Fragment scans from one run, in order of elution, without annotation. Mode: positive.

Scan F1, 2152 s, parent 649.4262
Product m/z | rel_int
:--- | :---
491.325 | 107
613.418 | 40
649.423 | 1000

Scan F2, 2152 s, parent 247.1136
Product m/z | rel_int
:--- | :---
66.036 | 65
77.037 | 35
83.060 | 37
124.087 | 1000
148.089 | 98
165.111 | 258
189.110 | 138
202.046 | 171
247.110 | 126

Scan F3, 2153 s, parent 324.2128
Product m/z | rel_int
:--- | :---
173.058 | 178
201.048 | 385
279.092 | 1000

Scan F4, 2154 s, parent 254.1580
Product m/z | rel_int
:--- | :---
56.053 | 144
59.054 | 48
134.065 | 287
170.099 | 323
172.084 | 1000

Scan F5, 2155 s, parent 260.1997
Product m/z | rel_int
:--- | :---
81.035 | 33
81.073 | 33
144.102 | 132
219.176 | 420
242.120 | 176
260.199 | 1000

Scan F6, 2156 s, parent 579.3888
Product m/z | rel_int
:--- | :---
258.816 | 1000

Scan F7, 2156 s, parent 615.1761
Product m/z | rel_int
:--- | :---
147.067 | 240
222.072 | 98
267.994 | 216
358.067 | 1000
359.074 | 375
360.053 | 125

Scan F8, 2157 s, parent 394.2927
Product m/z | rel_int
:--- | :---
57.077 | 109
65.042 | 46
149.026 | 825
150.030 | 773
151.030 | 1000
152.033 | 443

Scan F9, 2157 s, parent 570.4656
Product m/z | rel_int
:--- | :---
57.072 | 67
284.284 | 373
285.257 | 523
285.295 | 687
286.292 | 811
286.306 | 299
311.296 | 78
312.297 | 1000
313.297 | 685
313.323 | 814
314.343 | 549
371.221 | 264
568.737 | 316
570.465 | 317

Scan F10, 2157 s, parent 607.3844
Product m/z | rel_int
:--- | :---
80.948 | 148
383.149 | 644
439.200 | 534
495.276 | 1000
533.418 | 506
549.412 | 257
551.344 | 644

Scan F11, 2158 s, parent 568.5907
Product m/z | rel_int
:--- | :---
57.073 | 36
88.075 | 69
283.267 | 454
284.298 | 829
302.304 | 137
311.291 | 1000
312.325 | 605
330.337 | 45
340.362 | 34
566.726 | 33
566.773 | 88

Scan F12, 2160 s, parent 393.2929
Product m/z | rel_int
:--- | :---
122.031 | 43
123.037 | 39
149.023 | 603
150.026 | 447
151.027 | 294
167.037 | 27
168.033 | 26
169.037 | 31
281.170 | 46
322.259 | 18
393.298 | 1000

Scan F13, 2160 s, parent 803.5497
Product m/z | rel_int
:--- | :---
372.733 | 76
413.268 | 1000

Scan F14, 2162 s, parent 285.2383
Product m/z | rel_int
:--- | :---
57.940 | 380
65.039 | 268
74.935 | 432
115.965 | 179
174.861 | 1000
215.886 | 977

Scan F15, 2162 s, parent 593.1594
Product m/z | rel_int
:--- | :---
73.048 | 234
265.019 | 69
266.996 | 1000
281.035 | 71
355.046 | 318
355.057 | 358
355.076 | 636
400.995 | 169

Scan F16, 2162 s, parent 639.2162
Product m/z | rel_int
:--- | :---
521.776 | 73
621.638 | 107
639.225 | 1000

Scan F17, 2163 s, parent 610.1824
Product m/z | rel_int
:--- | :---
73.049 | 82
147.066 | 107
221.085 | 273
250.967 | 49
265.020 | 51
266.999 | 465
281.053 | 356
326.968 | 105
355.072 | 1000
384.960 | 37
400.988 | 247
415.033 | 92
489.058 | 38
610.186 | 527

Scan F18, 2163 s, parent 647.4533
Product m/z | rel_int
:--- | :---
235.057 | 28
291.113 | 70
347.168 | 103
441.290 | 96
441.315 | 19
527.388 | 11
647.460 | 1000

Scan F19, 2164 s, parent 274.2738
Product m/z | rel_int
:--- | :---
57.075 | 25
70.069 | 46
77.041 | 35
88.076 | 50
95.003 | 19
102.091 | 32
106.092 | 20
154.073 | 12
171.036 | 25
173.054 | 65
201.045 | 376
230.242 | 26
256.262 | 147
274.275 | 1000

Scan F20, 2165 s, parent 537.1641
Product m/z | rel_int
:--- | :---
147.062 | 237
248.992 | 160
265.015 | 154
281.053 | 726
281.292 | 243
282.049 | 1000
282.281 | 473
299.307 | 257
326.965 | 202
327.971 | 217
342.009 | 181
416.036 | 310
504.104 | 196
504.124 | 162

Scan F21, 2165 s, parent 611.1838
Product m/z | rel_int
:--- | :---
73.049 | 84
147.065 | 94
221.084 | 253
222.084 | 129
266.999 | 323
267.999 | 284
281.053 | 162
282.050 | 312
355.070 | 406
356.070 | 1000
400.987 | 121
401.985 | 186
416.036 | 111
611.183 | 770

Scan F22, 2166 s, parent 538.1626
Product m/z | rel_int
:--- | :---
73.049 | 145
147.066 | 325
148.067 | 196
248.987 | 144
267.019 | 170
281.052 | 905
282.047 | 348
282.278 | 209
283.048 | 1000
283.281 | 189
328.964 | 293
417.031 | 330
505.087 | 278
505.108 | 409

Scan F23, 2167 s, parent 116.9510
Product m/z | rel_int
:--- | :---
57.939 | 93
59.932 | 224
68.050 | 50
70.068 | 1000
71.070 | 321
75.924 | 53

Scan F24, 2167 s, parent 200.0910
Product m/z | rel_int
:--- | :---
55.064 | 198
67.057 | 219
70.068 | 708
71.054 | 150
83.048 | 81
84.049 | 572
84.082 | 735
108.082 | 278
126.096 | 1000
154.122 | 111
156.084 | 445
156.109 | 111
182.122 | 962
184.118 | 484

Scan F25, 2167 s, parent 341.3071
Product m/z | rel_int
:--- | :---
77.041 | 168
91.056 | 273
151.056 | 410
152.063 | 1000
165.072 | 337
166.069 | 184
181.056 | 128
182.069 | 129
202.092 | 68
215.025 | 490
229.031 | 361
233.040 | 146
247.057 | 600
265.070 | 854

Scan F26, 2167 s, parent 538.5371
Product m/z | rel_int
:--- | :---
147.064 | 181
267.013 | 373
281.049 | 689
281.289 | 353
282.058 | 383
282.279 | 1000
283.057 | 456
283.283 | 721
300.305 | 289
326.982 | 206
417.037 | 251
505.084 | 316
505.124 | 177
538.537 | 850

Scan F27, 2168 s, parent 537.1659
Product m/z | rel_int
:--- | :---
147.064 | 213
148.064 | 114
221.085 | 130
265.018 | 201
281.050 | 873
281.294 | 165
282.051 | 1000
282.275 | 329
299.306 | 166
326.961 | 208
327.969 | 260
415.040 | 109
416.034 | 391
504.106 | 369

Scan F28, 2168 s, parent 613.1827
Product m/z | rel_int
:--- | :---
221.085 | 107
222.085 | 106
267.001 | 183
268.004 | 101
268.999 | 173
282.053 | 121
283.051 | 175
284.048 | 133
355.075 | 88
356.072 | 415
357.065 | 522
358.071 | 469
580.134 | 111
613.178 | 1000

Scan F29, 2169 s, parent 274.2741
Product m/z | rel_int
:--- | :---
57.074 | 41
70.066 | 52
77.040 | 52
88.077 | 76
106.087 | 31
129.067 | 18
133.020 | 22
153.071 | 25
173.052 | 43
183.035 | 51
201.045 | 382
256.131 | 17
256.258 | 151
274.273 | 1000

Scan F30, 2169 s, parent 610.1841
Product m/z | rel_int
:--- | :---
73.050 | 93
147.066 | 100
221.084 | 295
250.968 | 49
265.021 | 60
266.999 | 500
281.053 | 393
326.968 | 96
355.071 | 1000
384.949 | 46
400.984 | 267
415.033 | 115
489.060 | 48
610.183 | 505

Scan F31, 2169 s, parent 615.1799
Product m/z | rel_int
:--- | :---
222.072 | 200
223.079 | 201
268.013 | 330
268.991 | 717
269.990 | 221
283.061 | 226
284.044 | 189
356.059 | 169
357.078 | 191
358.061 | 763
359.067 | 212
360.064 | 531
582.119 | 324
615.187 | 1000

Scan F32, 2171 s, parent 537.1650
Product m/z | rel_int
:--- | :---
147.066 | 216
248.990 | 110
265.021 | 117
266.021 | 170
281.051 | 760
281.307 | 102
282.052 | 1000
282.282 | 194
326.964 | 212
327.966 | 233
342.017 | 156
416.042 | 145
504.102 | 390
520.142 | 106

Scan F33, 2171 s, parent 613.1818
Product m/z | rel_int
:--- | :---
221.083 | 121
222.084 | 121
223.081 | 115
266.999 | 192
268.001 | 149
268.996 | 230
281.050 | 146
282.055 | 120
283.051 | 157
355.071 | 207
356.066 | 430
357.068 | 575
358.067 | 527
613.182 | 1000

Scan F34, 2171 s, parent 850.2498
Product m/z | rel_int
:--- | :---
147.065 | 219
266.987 | 177
267.007 | 39
324.987 | 43
341.015 | 223
355.052 | 273
355.076 | 1000
371.098 | 836
429.070 | 674
503.121 | 108
815.182 | 207

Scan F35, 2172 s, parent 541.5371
Product m/z | rel_int
:--- | :---
256.260 | 306
257.262 | 31
283.039 | 97
284.309 | 97
541.544 | 1000

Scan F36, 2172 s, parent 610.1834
Product m/z | rel_int
:--- | :---
73.049 | 101
147.064 | 104
207.033 | 50
221.083 | 329
265.020 | 54
266.999 | 536
281.051 | 426
326.964 | 126
355.069 | 1000
384.950 | 78
400.983 | 281
415.032 | 135
489.047 | 66
610.181 | 548

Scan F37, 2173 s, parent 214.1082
Product m/z | rel_int
:--- | :---
70.068 | 40
95.091 | 139
132.079 | 218
155.082 | 236
179.060 | 253
196.091 | 299
197.080 | 466
197.091 | 333
198.083 | 67
198.105 | 1000
212.100 | 552

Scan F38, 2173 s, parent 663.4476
Product m/z | rel_int
:--- | :---
327.072 | 47
383.139 | 381
439.192 | 217
439.231 | 109
495.256 | 317
495.269 | 144
495.285 | 231
505.339 | 58
551.290 | 30
551.308 | 91
551.342 | 622
607.385 | 208
607.412 | 96
663.440 | 1000

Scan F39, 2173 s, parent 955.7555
Product m/z | rel_int
:--- | :---
321.235 | 20
657.475 | 70
657.501 | 141
955.761 | 1000

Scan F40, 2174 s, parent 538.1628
Product m/z | rel_int
:--- | :---
147.065 | 324
223.072 | 139
265.017 | 182
267.017 | 116
281.048 | 854
282.051 | 497
283.047 | 1000
299.308 | 117
326.965 | 209
327.957 | 125
328.964 | 348
417.030 | 456
505.101 | 500
521.127 | 177

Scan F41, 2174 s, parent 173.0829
Product m/z | rel_int
:--- | :---
61.001 | 74
69.047 | 474
70.053 | 146
71.061 | 491
72.987 | 122
76.023 | 784
88.009 | 89
88.023 | 149
90.902 | 91
103.032 | 450
129.036 | 72
143.064 | 151
158.064 | 597
173.084 | 1000

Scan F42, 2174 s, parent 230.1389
Product m/z | rel_int
:--- | :---
56.057 | 38
65.043 | 41
70.064 | 86
97.030 | 302
98.056 | 51
98.061 | 228
148.086 | 497
148.095 | 62
194.069 | 285
194.084 | 427
212.121 | 149
230.136 | 1000

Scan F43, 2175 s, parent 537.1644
Product m/z | rel_int
:--- | :---
147.064 | 262
207.032 | 111
265.021 | 139
266.021 | 183
281.050 | 922
281.299 | 152
282.051 | 1000
282.278 | 321
326.962 | 210
327.966 | 289
416.039 | 317
504.103 | 237
520.134 | 108
537.165 | 135

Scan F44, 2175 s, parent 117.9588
Product m/z | rel_int
:--- | :---
55.056 | 1000
56.051 | 611
57.062 | 451
58.070 | 192
60.931 | 196
72.081 | 160
72.085 | 213
76.931 | 55

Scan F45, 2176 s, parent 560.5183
Product m/z | rel_int
:--- | :---
269.254 | 231
560.518 | 1000

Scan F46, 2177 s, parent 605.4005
Product m/z | rel_int
:--- | :---
349.153 | 28
447.319 | 32
475.348 | 83
605.404 | 1000

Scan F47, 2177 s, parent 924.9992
Product m/z | rel_int
:--- | :---
198.211 | 57
198.225 | 198
341.032 | 74
356.068 | 203
530.566 | 124
924.999 | 1000

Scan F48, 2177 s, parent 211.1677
Product m/z | rel_int
:--- | :---
67.057 | 65
149.071 | 390
167.069 | 309
182.083 | 968
184.082 | 757
193.057 | 111
194.069 | 1000
195.083 | 445

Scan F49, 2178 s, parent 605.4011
Product m/z | rel_int
:--- | :---
181.080 | 55
475.341 | 44
605.394 | 1000

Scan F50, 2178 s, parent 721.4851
Product m/z | rel_int
:--- | :---
519.322 | 55
721.485 | 1000

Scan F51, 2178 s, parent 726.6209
Product m/z | rel_int
:--- | :---
119.087 | 128
196.878 | 494
453.332 | 1000
453.364 | 250
579.540 | 565

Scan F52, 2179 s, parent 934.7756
Product m/z | rel_int
:--- | :---
525.472 | 36
599.515 | 185
600.464 | 95
600.497 | 49
600.523 | 158
600.550 | 38
880.720 | 594
880.769 | 1000
881.772 | 46
898.742 | 47
898.776 | 70
916.798 | 70

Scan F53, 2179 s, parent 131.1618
Product m/z | rel_int
:--- | :---
51.025 | 77
57.935 | 248
62.932 | 344
77.041 | 1000
78.043 | 575
89.903 | 206
103.057 | 110
104.058 | 221

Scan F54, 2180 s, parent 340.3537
Product m/z | rel_int
:--- | :---
57.075 | 42
60.087 | 172
256.261 | 489
340.350 | 1000

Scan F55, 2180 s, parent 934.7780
Product m/z | rel_int
:--- | :---
599.507 | 177
600.492 | 452
600.525 | 197
618.528 | 80
880.705 | 95
880.741 | 949
880.769 | 1000
898.743 | 48

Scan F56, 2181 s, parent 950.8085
Product m/z | rel_int
:--- | :---
492.359 | 54
599.468 | 179
599.496 | 139
599.514 | 90
599.534 | 93
617.496 | 61
879.712 | 824
879.741 | 1000
879.771 | 471
897.767 | 280
933.745 | 373
933.794 | 455

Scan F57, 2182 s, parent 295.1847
Product m/z | rel_int
:--- | :---
57.071 | 175
81.073 | 125
91.056 | 354
92.057 | 89
109.104 | 145
149.014 | 170
149.021 | 57
152.061 | 1000
181.073 | 125
199.031 | 687
201.039 | 526
213.117 | 406
217.047 | 205
277.079 | 231

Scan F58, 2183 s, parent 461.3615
Product m/z | rel_int
:--- | :---
57.072 | 86
71.054 | 77
91.057 | 109
108.089 | 71
119.088 | 728
120.090 | 479
129.054 | 78
135.073 | 133
135.085 | 53
136.081 | 240
149.020 | 1000
311.298 | 202
416.202 | 187
416.218 | 424

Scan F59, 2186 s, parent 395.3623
Product m/z | rel_int
:--- | :---
70.065 | 47
163.142 | 143
313.158 | 198
360.337 | 106
377.362 | 988
395.357 | 1000

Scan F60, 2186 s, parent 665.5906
Product m/z | rel_int
:--- | :---
327.075 | 701
328.078 | 113
351.292 | 234
369.314 | 744
605.388 | 615
609.372 | 463
665.586 | 1000

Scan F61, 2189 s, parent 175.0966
Product m/z | rel_int
:--- | :---
55.032 | 80
57.936 | 330
78.017 | 72
92.904 | 1000
98.962 | 167
105.073 | 111
133.931 | 399
139.030 | 96
157.037 | 339
175.100 | 107

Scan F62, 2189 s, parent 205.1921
Product m/z | rel_int
:--- | :---
65.042 | 346
87.048 | 526
93.036 | 45
121.034 | 230
121.099 | 102
131.072 | 53
132.084 | 107
149.024 | 1000

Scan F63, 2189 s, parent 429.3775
Product m/z | rel_int
:--- | :---
142.117 | 54
165.092 | 54
170.155 | 47
303.307 | 63
321.320 | 58
338.315 | 35
338.345 | 1000

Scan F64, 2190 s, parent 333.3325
Product m/z | rel_int
:--- | :---
57.073 | 144
91.054 | 1000
98.987 | 379
121.093 | 70
164.923 | 326
201.047 | 360
241.275 | 493
241.294 | 197
246.209 | 100
273.229 | 420

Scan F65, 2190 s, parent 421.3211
Product m/z | rel_int
:--- | :---
71.085 | 1000
80.953 | 711

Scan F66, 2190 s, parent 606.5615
Product m/z | rel_int
:--- | :---
80.947 | 205
82.944 | 46
196.871 | 142
198.866 | 286
227.190 | 344
254.836 | 567
256.820 | 1000
258.817 | 653
372.716 | 294
374.722 | 295
442.659 | 320
473.139 | 442
474.131 | 221
488.659 | 224

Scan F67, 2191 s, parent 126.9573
Product m/z | rel_int
:--- | :---
53.040 | 305
57.936 | 665
59.933 | 1000
68.014 | 173
68.052 | 173

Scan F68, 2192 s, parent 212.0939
Product m/z | rel_int
:--- | :---
69.038 | 52
93.063 | 361
98.055 | 309
168.070 | 243
184.101 | 762
212.097 | 1000

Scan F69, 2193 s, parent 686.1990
Product m/z | rel_int
:--- | :---
73.050 | 84
207.026 | 89
223.075 | 221
267.997 | 111
283.051 | 83
341.019 | 330
342.016 | 160
343.017 | 708
355.079 | 314
357.068 | 117
429.087 | 192
431.078 | 180
431.099 | 179
686.206 | 1000

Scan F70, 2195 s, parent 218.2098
Product m/z | rel_int
:--- | :---
70.066 | 41
84.083 | 273
94.899 | 44
128.107 | 81
136.109 | 30
152.102 | 52
156.100 | 138
159.061 | 49
182.118 | 62
200.127 | 1000
218.209 | 63

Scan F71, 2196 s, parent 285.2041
Product m/z | rel_int
:--- | :---
74.943 | 196
202.860 | 969
215.882 | 1000

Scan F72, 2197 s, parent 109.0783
Product m/z | rel_int
:--- | :---
52.024 | 48
65.038 | 784
66.044 | 491
67.043 | 330
67.056 | 220
82.064 | 182
92.050 | 579
93.058 | 1000
94.061 | 390
106.065 | 138
107.076 | 347
109.078 | 595

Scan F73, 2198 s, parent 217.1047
Product m/z | rel_int
:--- | :---
70.064 | 45
91.052 | 51
127.090 | 120
187.086 | 109
217.104 | 1000

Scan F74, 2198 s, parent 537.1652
Product m/z | rel_int
:--- | :---
147.064 | 244
207.029 | 330
248.981 | 124
265.021 | 282
266.016 | 219
268.002 | 146
281.053 | 617
282.056 | 1000
327.971 | 507
415.039 | 251
416.044 | 308
504.104 | 465
520.115 | 191
537.164 | 233

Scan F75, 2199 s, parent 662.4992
Product m/z | rel_int
:--- | :---
136.062 | 286
662.496 | 1000

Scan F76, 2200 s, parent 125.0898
Product m/z | rel_int
:--- | :---
57.936 | 1000
67.044 | 97
83.939 | 164
84.042 | 191
98.965 | 118
107.062 | 123

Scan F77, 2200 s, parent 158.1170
Product m/z | rel_int
:--- | :---
57.937 | 304
65.045 | 59
91.053 | 208
115.056 | 779
140.055 | 86
142.055 | 173
142.059 | 347
142.068 | 87
143.073 | 1000
156.078 | 363

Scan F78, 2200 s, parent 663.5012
Product m/z | rel_int
:--- | :---
136.061 | 1000
137.071 | 48
327.063 | 74
327.085 | 444
383.126 | 320
439.186 | 643
495.251 | 547
495.275 | 410
495.285 | 637
551.325 | 673
607.337 | 403
607.374 | 303
607.399 | 907

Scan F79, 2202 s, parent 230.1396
Product m/z | rel_int
:--- | :---
66.037 | 95
70.069 | 146
86.062 | 54
97.028 | 172
98.067 | 38
107.060 | 281
124.090 | 281
142.090 | 139
148.088 | 330
182.093 | 157
189.114 | 160
194.081 | 216
212.106 | 56
230.137 | 1000

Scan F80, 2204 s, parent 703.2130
Product m/z | rel_int
:--- | :---
147.072 | 378
207.036 | 359
223.072 | 419
267.994 | 633
282.057 | 366
341.019 | 863
342.023 | 692
355.075 | 617
356.075 | 1000
371.098 | 811
372.086 | 691
372.115 | 571
429.109 | 484
430.093 | 388

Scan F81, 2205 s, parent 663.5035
Product m/z | rel_int
:--- | :---
136.062 | 472
137.066 | 214
327.085 | 76
383.148 | 440
439.195 | 236
495.269 | 1000
551.304 | 99
551.325 | 462
551.353 | 66
607.350 | 35
607.389 | 415

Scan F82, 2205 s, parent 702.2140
Product m/z | rel_int
:--- | :---
73.049 | 92
207.030 | 101
223.062 | 169
266.989 | 132
267.006 | 308
281.053 | 440
297.086 | 112
341.013 | 478
341.031 | 179
355.067 | 1000
371.090 | 393
371.107 | 311
429.081 | 313
445.124 | 237

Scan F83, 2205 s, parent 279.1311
Product m/z | rel_int
:--- | :---
65.040 | 41
77.040 | 52
93.034 | 38
121.029 | 100
128.063 | 32
149.023 | 1000
171.036 | 59
173.050 | 68
183.038 | 32
201.045 | 473

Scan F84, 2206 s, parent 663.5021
Product m/z | rel_int
:--- | :---
136.059 | 223
137.065 | 23
327.074 | 138
383.148 | 26
439.188 | 159
439.216 | 28
495.273 | 221
495.303 | 44
551.325 | 116
607.394 | 179
663.503 | 1000

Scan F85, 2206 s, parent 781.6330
Product m/z | rel_int
:--- | :---
104.107 | 25
256.820 | 39
781.628 | 1000

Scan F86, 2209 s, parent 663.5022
Product m/z | rel_int
:--- | :---
136.061 | 871
137.060 | 126
327.084 | 259
439.186 | 350
439.214 | 250
495.217 | 106
495.254 | 902
495.268 | 159
495.283 | 159
551.318 | 953
551.343 | 168
551.362 | 168
607.389 | 1000
607.416 | 324

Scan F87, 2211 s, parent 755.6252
Product m/z | rel_int
:--- | :---
499.369 | 108
755.619 | 1000

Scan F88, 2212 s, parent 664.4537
Product m/z | rel_int
:--- | :---
136.063 | 107
383.134 | 178
384.139 | 137
439.202 | 308
440.199 | 349
495.247 | 198
495.278 | 186
496.270 | 1000
551.329 | 118
551.350 | 117
552.324 | 451
552.352 | 198
608.366 | 197
608.396 | 467

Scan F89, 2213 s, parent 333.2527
Product m/z | rel_int
:--- | :---
65.042 | 105
91.054 | 770
240.271 | 403
248.093 | 410
273.225 | 1000

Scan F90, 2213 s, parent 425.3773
Product m/z | rel_int
:--- | :---
91.053 | 174
93.070 | 86
147.114 | 289
157.103 | 149
161.139 | 38
177.170 | 159
187.143 | 163
189.158 | 82
365.188 | 1000

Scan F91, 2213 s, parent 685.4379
Product m/z | rel_int
:--- | :---
147.065 | 52
221.084 | 54
266.999 | 70
341.020 | 144
342.007 | 58
342.023 | 50
355.072 | 51
356.067 | 75
401.979 | 37
429.109 | 72
430.079 | 109
430.097 | 58
490.037 | 42
685.435 | 1000

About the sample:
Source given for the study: vinegar
Acquired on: Agilent 5977B,  TripleTOF5600
Sample: material: commercial vinegar
Project: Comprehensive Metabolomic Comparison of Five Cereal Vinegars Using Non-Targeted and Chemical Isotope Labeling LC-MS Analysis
